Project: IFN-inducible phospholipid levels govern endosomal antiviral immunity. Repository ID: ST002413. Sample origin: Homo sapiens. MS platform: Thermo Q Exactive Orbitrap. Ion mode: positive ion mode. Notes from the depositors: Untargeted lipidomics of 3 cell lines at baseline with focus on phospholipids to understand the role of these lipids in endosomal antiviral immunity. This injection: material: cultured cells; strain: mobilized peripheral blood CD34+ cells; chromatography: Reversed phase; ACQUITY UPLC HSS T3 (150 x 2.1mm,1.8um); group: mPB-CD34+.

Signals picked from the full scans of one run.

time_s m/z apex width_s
76 484.789 1.4e4 14
76 470.794 1.3e4 13
76 568.771 1.1e4 11
76 412.835 1.0e4 13
76 366.827 8.9e3 18
76 155.148 8.3e3 19
76 300.837 6.6e3 15
76 350.835 1.4e4 16
76 374.880 1.2e4 11
76 434.817 7.1e3 8
76 220.971 6.5e3 22
78 139.073 3.6e4 5
78 215.125 3.6e4 5
78 169.086 1.3e4 11
78 259.152 1.2e4 8
78 506.771 1.0e4 11
78 207.149 8.9e3 5
78 532.795 9.0e3 13
78 464.786 8.5e3 13
78 282.871 8.4e3 14
78 368.845 7.6e3 11
78 346.864 6.9e3 11
78 488.830 6.3e3 7
79 524.808 2.4e4 21
79 380.804 1.0e4 13
79 390.853 9.2e3 12
80 266.897 2.8e4 16
80 546.790 1.7e4 20
80 462.807 1.5e4 20
80 358.822 1.3e4 15
80 292.876 1.1e4 15
80 562.762 8.4e3 13
80 332.895 7.7e3 15
80 590.752 7.6e3 7
80 238.863 7.1e3 11
80 666.747 6.8e3 11
80 496.818 6.3e3 11
81 420.823 2.2e4 23
81 286.238 1.8e4 9
81 183.102 1.5e4 7
